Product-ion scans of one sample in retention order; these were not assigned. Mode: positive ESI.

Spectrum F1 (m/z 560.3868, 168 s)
- 165.1077 6
- 309.0986 7
- 341.2603 6
- 343.1904 6
- 353.8653 7
- 361.3427 8
- 397.2381 5
- 409.1431 6
- 417.4154 10
- 419.0084 11
- 423.2581 6
- 435.4716 6
- 437.2510 9
- 453.3082 6
- 456.2487 12
- 461.3631 8
- 462.2396 11
- 463.2098 7
- 478.2173 9
- 479.2962 33
- 483.2755 6
- 486.3131 12
- 487.3532 13
- 496.4501 14
- 497.3658 65
- 499.1181 6
- 500.5425 5
- 510.3415 8
- 514.5823 7
- 515.2922 50
- 516.1071 9
- 524.3159 7
- 525.2766 14
- 528.2557 30
- 542.2949 100
- 543.3076 27

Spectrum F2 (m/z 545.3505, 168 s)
- 238.0670 4
- 257.0836 4
- 261.2068 4
- 267.0408 4
- 301.1394 4
- 303.1738 5
- 346.2991 4
- 355.2619 7
- 369.3333 6
- 373.2222 40
- 391.2805 8
- 400.2204 7
- 408.9530 4
- 418.1838 5
- 422.2485 5
- 436.1946 6
- 454.3681 4
- 464.2659 21
- 468.3244 8
- 471.3463 5
- 472.2547 4
- 481.4505 14
- 482.3007 36
- 483.2404 5
- 485.2785 12
- 486.2114 4
- 489.3649 8
- 499.2680 10
- 500.3109 64
- 501.2365 8
- 503.2104 9
- 509.1922 12
- 513.0527 23
- 522.9423 4
- 527.2469 100
- 528.2169 9

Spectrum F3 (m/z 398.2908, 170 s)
- 135.0175 2
- 175.0398 2
- 181.2029 2
- 184.0311 7
- 192.1106 2
- 199.1069 4
- 202.9347 2
- 209.0531 2
- 217.0981 4
- 220.8903 3
- 225.1404 2
- 244.9582 4
- 255.1482 2
- 256.7924 2
- 271.1384 2
- 273.1787 6
- 281.3192 3
- 287.2575 2
- 299.1654 21
- 317.1806 38
- 325.0322 2
- 335.1960 100
- 336.4032 4
- 342.2078 5
- 345.3572 3
- 353.1606 55
- 354.1401 12
- 355.2202 3
- 362.1681 6
- 363.3225 5
- 366.2193 17
- 367.1989 2
- 370.2811 2
- 380.2056 95
- 381.2230 16
- 383.9986 3

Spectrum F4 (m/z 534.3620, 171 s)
- 97.9188 2
- 203.1414 2
- 226.9696 2
- 276.3098 2
- 325.1230 2
- 354.0724 2
- 371.7058 2
- 375.1739 7
- 376.1756 45
- 377.1790 56
- 432.2382 45
- 433.2412 100
- 471.2811 3
- 488.3004 7
- 489.3043 69
- 534.3615 25

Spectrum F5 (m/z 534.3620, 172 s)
- 432.2687 10
- 433.2635 18
- 487.4601 2
- 488.3597 26
- 489.3050 100
- 489.9635 5

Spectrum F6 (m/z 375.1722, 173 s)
- 263.0472 49
- 319.1101 100
- 375.1729 52

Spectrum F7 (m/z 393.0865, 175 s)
- 141.0700 4
- 151.0156 6
- 159.0805 2
- 163.0155 10
- 175.0156 6
- 227.0469 4
- 239.0471 7
- 337.0240 100
- 393.0868 42

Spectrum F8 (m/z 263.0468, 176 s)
- 97.1307 8
- 109.0734 7
- 115.9862 2
- 120.9868 4
- 123.1396 9
- 140.9867 3
- 145.1264 7
- 149.0884 7
- 151.1292 12
- 155.0352 5
- 163.1688 13
- 165.0367 3
- 179.1367 4
- 180.9615 4
- 183.0592 6
- 184.9065 3
- 185.9251 3
- 188.0835 5
- 190.9834 7
- 195.0792 9
- 199.1632 10
- 203.1669 16
- 205.1707 3
- 207.1446 4
- 207.9366 5
- 217.1915 7
- 220.0681 2
- 221.0556 7
- 227.2181 17
- 231.1261 13
- 235.1542 23
- 244.2628 14
- 245.1174 100
- 246.1617 9
- 247.9690 3
- 261.1023 5

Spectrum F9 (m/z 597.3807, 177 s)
- 108.0446 15
- 121.1230 8
- 133.0873 8
- 151.0751 7
- 156.9254 6
- 283.1078 14
- 289.2521 8
- 313.1203 100
- 344.2197 6
- 355.7478 7
- 369.1526 22
- 505.1418 14
- 541.1738 33

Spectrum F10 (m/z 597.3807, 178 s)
- 267.9489 5
- 313.1042 32
- 314.1388 9
- 337.3478 8
- 425.2630 6
- 443.1424 18
- 456.3260 10
- 472.1995 6
- 473.2101 6
- 478.2683 4
- 496.2654 5
- 499.3678 7
- 505.2635 16
- 507.2973 5
- 516.2507 7
- 522.4421 4
- 523.3468 10
- 524.0695 4
- 525.2756 6
- 534.4541 18
- 537.2769 6
- 538.3821 6
- 541.2211 54
- 542.2543 9
- 551.2503 8
- 552.3979 28
- 553.2434 17
- 556.0635 6
- 561.4594 6
- 562.4235 5
- 565.1097 7
- 565.9067 6
- 567.3930 5
- 571.0242 6
- 579.2708 100
- 580.4215 33

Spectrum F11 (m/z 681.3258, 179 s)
- 90.0789 2
- 104.1073 4
- 116.9682 25
- 184.0734 12
- 185.0773 2
- 195.0360 100
- 250.7507 2
- 375.1580 3
- 387.1760 2
- 451.1881 2
- 476.0790 3
- 499.3569 2
- 535.0988 3
- 663.3336 2
- 666.1490 11

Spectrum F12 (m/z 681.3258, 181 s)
- 194.9082 100
- 317.1656 2
- 496.3454 9
- 527.3559 3
- 532.2964 3
- 549.4103 2
- 600.4291 3
- 618.4891 3
- 636.3777 7
- 645.3805 4
- 649.3096 4
- 663.2572 58
- 664.1998 13
- 666.2169 5
- 670.6731 3

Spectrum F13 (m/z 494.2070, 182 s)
- 140.9807 5
- 184.0398 26
- 209.0095 4
- 235.0548 6
- 241.1969 4
- 255.2102 4
- 273.2354 4
- 308.0544 4
- 309.2462 6
- 325.1387 3
- 340.1848 4
- 352.2175 3
- 353.3035 4
- 363.2523 4
- 364.2424 4
- 395.3303 4
- 396.3341 10
- 408.0695 4
- 409.2941 4
- 413.2650 10
- 418.2947 6
- 420.2501 8
- 422.3423 5
- 431.2723 19
- 435.1421 3
- 436.2235 6
- 438.2206 4
- 448.2800 6
- 449.2628 65
- 457.7544 5
- 459.3565 7
- 462.3303 4
- 466.8741 4
- 475.4154 12
- 476.2961 100
- 477.2640 33

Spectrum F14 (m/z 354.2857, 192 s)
- 103.0317 100
- 175.0327 71
- 336.3203 10
- 337.1968 33

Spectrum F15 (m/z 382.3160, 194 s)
- 103.0567 100
- 175.0208 50
- 278.2565 2
- 322.3630 2
- 337.2543 20
- 338.1715 13
- 347.2906 3
- 364.2585 31
- 365.2337 15

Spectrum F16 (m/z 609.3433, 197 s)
- 353.3569 3
- 355.0642 19
- 431.2308 2
- 487.2474 26
- 564.3115 3
- 591.4314 9
- 592.3770 100

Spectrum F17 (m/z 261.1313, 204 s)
- 69.0919 2
- 96.9680 10
- 104.0471 100
- 112.9675 3
- 129.0925 31
- 129.9363 2
- 132.9191 2
- 138.9245 4
- 163.0710 4
- 177.0648 3
- 178.8901 12
- 185.1784 3
- 187.0813 42
- 189.1601 4
- 191.0710 3
- 197.0055 3
- 201.1462 4
- 225.0818 5
- 229.0550 16
- 230.1358 19
- 243.0795 16
- 243.9984 3

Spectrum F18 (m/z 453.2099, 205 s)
- 104.1116 7
- 208.9698 9
- 222.1447 7
- 273.0359 11
- 277.9892 15
- 288.8706 17
- 296.0998 8
- 298.9277 7
- 308.9957 7
- 311.1737 7
- 316.9677 9
- 319.1186 7
- 329.0196 7
- 349.1868 8
- 353.0550 20
- 354.8520 58
- 356.0015 8
- 366.0835 7
- 369.7694 9
- 370.9438 100
- 371.9030 40
- 376.2578 8
- 379.1330 22
- 386.9426 8
- 392.9491 20
- 395.2084 7
- 408.7924 52
- 409.9629 12
- 411.2332 27
- 421.1009 30
- 422.1815 11
- 423.0809 16
- 424.0819 10
- 435.0361 54
- 436.2557 16
- 437.7275 13

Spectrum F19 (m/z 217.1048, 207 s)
- 78.9975 5
- 94.9833 11
- 111.1111 3
- 113.1291 3
- 115.0764 3
- 117.0949 2
- 124.9468 3
- 133.0649 5
- 134.9062 4
- 144.0784 5
- 144.9266 8
- 155.1774 27
- 156.8804 18
- 158.0146 10
- 160.0699 7
- 161.0005 14
- 169.0909 7
- 172.0472 25
- 173.0606 52
- 175.8815 100
- 176.8908 21
- 185.0666 11
- 188.9273 6
- 190.1104 10
- 199.1275 48

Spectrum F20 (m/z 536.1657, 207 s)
- 147.0658 5
- 149.0450 58
- 167.0555 13
- 221.0842 14
- 223.0637 11
- 225.0430 5
- 239.0946 6
- 281.0515 85
- 299.0620 100
- 326.9661 8
- 341.0188 11
- 344.9766 22
- 355.0708 2
- 359.0291 15
- 415.0371 48

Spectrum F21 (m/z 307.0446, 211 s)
- 149.0332 2
- 174.9579 100
- 175.9395 4
- 209.0660 3
- 215.1095 2
- 224.9502 2
- 245.0872 2
- 246.9808 23
- 262.9501 4
- 266.0408 7
- 275.0549 2
- 289.0645 17
- 289.9790 33

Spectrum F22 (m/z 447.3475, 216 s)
- 99.1127 7
- 141.0487 36
- 148.9539 3
- 271.9624 6
- 289.0865 62
- 307.2660 17
- 341.1073 2
- 343.1190 6
- 429.9526 6
- 431.1151 100
- 432.0366 3

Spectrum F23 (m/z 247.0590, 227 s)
- 85.0749 2
- 119.1030 3
- 135.0522 5
- 137.1815 3
- 145.1167 3
- 147.1067 4
- 148.0985 2
- 163.1936 3
- 166.9819 3
- 170.1484 3
- 187.1778 7
- 188.1491 18
- 202.9563 100
- 203.9498 10
- 211.1029 5
- 229.1869 13
- 230.1296 3
- 237.7624 3
- 245.1123 3

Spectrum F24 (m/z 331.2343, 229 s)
- 185.0896 100
- 187.0765 10
- 199.0942 20
- 252.9409 2
- 256.1703 11
- 274.1239 11
- 288.1445 5

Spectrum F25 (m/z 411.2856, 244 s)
- 136.9392 7
- 138.0193 7
- 159.1483 6
- 183.9769 6
- 191.1083 6
- 203.0609 8
- 213.0876 11
- 219.0979 15
- 239.2218 8
- 241.1754 6
- 265.9691 7
- 270.2974 6
- 281.2040 13
- 283.2828 7
- 298.1173 8
- 309.2751 7
- 310.2562 6
- 312.2618 19
- 319.1092 6
- 330.1064 8
- 333.1877 6
- 337.2555 14
- 348.2157 14
- 349.3491 11
- 355.2413 13
- 366.1583 34
- 366.9160 10
- 369.2021 42
- 375.1975 23
- 376.4594 7
- 379.2444 39
- 380.0250 5
- 393.1793 100
- 394.1892 21
- 401.7182 12
- 402.8440 10

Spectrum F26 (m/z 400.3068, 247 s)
- 255.1911 4
- 256.1870 7
- 274.1156 3
- 283.1792 2
- 299.2255 2
- 301.1583 15
- 305.3016 2
- 319.1791 31
- 337.1611 100
- 355.1308 16
- 368.1855 2
- 382.2109 24
- 383.2784 9

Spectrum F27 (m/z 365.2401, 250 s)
- 156.1381 6
- 174.1489 100
- 232.1914 2
- 256.1294 37
- 288.1553 7

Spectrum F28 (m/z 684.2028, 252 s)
- 121.0877 2
- 147.0658 3
- 149.0450 48
- 166.9181 2
- 167.0554 10
- 184.0727 7
- 207.0303 5
- 221.0844 38
- 223.0637 7
- 225.0432 40
- 234.0226 3
- 239.0944 15
- 260.7234 3
- 266.9992 6
- 281.0508 13
- 284.8409 3
- 285.0100 38
- 299.0629 17
- 318.8484 3
- 324.9853 7
- 331.2878 2
- 341.0182 60
- 342.9963 6
- 355.0699 23
- 359.0290 100
- 400.9875 9
- 418.9947 6
- 429.0927 3
- 623.2670 2
- 660.3027 3
- 668.7204 2

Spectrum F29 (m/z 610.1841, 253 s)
- 149.0450 23
- 150.0441 4
- 167.0552 5
- 184.0734 9
- 221.0846 28
- 222.0850 12
- 225.0424 3
- 239.0948 10
- 240.0965 8
- 267.0001 6
- 267.9998 4
- 281.0516 13
- 282.0516 11
- 285.0098 29
- 286.0102 19
- 299.0625 18
- 300.0627 12
- 344.9785 5
- 345.9775 4
- 355.0703 73
- 356.0709 100
- 357.8206 3
- 400.9837 8
- 401.9847 13
- 415.0397 5
- 416.0381 7
- 418.9933 3
- 419.9967 10
- 426.3285 3
- 490.0582 3

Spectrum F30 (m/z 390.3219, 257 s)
- 155.1147 27
- 167.0634 2
- 185.1467 2
- 200.1756 2
- 218.1459 4
- 227.1216 100
- 227.8158 3
- 229.2135 2
- 243.0830 2
- 244.1499 2
- 271.0822 3
- 277.2670 2
- 288.1656 11
- 289.2081 21
- 290.1428 3
- 295.2276 21
- 301.1411 2
- 309.2322 7
- 310.2645 2
- 327.2183 9
- 330.3791 3
- 345.1661 17
- 347.2488 3
- 358.2088 6
- 372.3138 22
- 373.3490 5

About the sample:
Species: Mus musculus
MS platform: LTQ Orbitrap Velos Pro
Preparation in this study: Lung homogenized in ammonium bicarbonate; MPLEx chloroform/methanol extraction, lipid (organic) phase analysed by LC-MS/MS on LTQ Orbitrap Velos Pro, positive mode.
Study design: Lipidomics of mouse lung after infection with wild-type or mutant H7N9 influenza virus, compared with mock inoculation. Lungs were collected at 1, 2, 4 and 7 days after infection with about 5 biological replicates per group.
Method: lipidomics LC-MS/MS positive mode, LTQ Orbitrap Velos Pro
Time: 1 days
Material: lung
Project: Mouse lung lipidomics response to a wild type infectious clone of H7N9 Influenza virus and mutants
